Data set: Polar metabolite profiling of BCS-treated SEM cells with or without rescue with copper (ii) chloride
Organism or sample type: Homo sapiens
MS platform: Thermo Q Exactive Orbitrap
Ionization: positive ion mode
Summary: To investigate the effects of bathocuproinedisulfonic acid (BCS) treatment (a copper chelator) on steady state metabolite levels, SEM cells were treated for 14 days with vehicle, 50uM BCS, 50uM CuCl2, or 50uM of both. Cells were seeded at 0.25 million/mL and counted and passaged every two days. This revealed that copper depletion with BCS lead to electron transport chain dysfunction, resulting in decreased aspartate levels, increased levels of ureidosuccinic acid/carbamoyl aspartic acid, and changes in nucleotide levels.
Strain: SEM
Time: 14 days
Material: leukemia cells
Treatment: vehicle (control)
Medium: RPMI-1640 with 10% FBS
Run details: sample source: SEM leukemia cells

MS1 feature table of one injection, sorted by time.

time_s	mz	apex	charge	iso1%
336	350.986	2.5e5	-	-
336	103.751	1.4e5	-	-
336	90.546	9.1e4	-	-
336	141.123	8.5e4	-	-
336	217.107	8.3e4	-	-
338	417.996	5.0e5	-	-
338	392.983	1.6e5	-	-
338	330.007	9.0e4	-	-
338	127.075	7.9e4	-	-
338	125.096	7.2e4	-	-
339	813.970	7.3e5	1	34
339	320.999	1.8e5	-	-
339	180.145	1.3e5	-	-
339	112.076	8.3e4	-	-
340	354.012	1.4e5	-	-
340	401.986	1.2e5	-	-
340	193.159	8.3e4	-	-
342	529.078	2.3e5	-	-
342	156.102	7.6e4	-	-
343	409.940	3.4e5	-	-
343	792.944	1.5e5	-	-
343	414.082	1.5e5	-	-
343	419.000	1.1e5	-	-
343	459.974	1.0e5	-	-
343	94.065	9.4e4	-	-
343	124.021	6.7e4	-	-
345	90.218	1.6e5	-	-
345	760.953	1.3e5	-	-
346	413.951	3.9e5	-	-
346	810.050	2.6e5	-	-
346	447.346	1.9e5	-	-
346	397.980	1.3e5	-	-
346	338.018	9.4e4	-	-
346	338.341	7.0e4	-	-
346	129.091	5.8e4	-	-
348	778.964	1.6e5	-	-
348	123.117	1.1e5	-	-
348	332.999	6.7e4	-	-
349	383.000	3.8e5	-	-
349	403.004	3.1e5	-	-
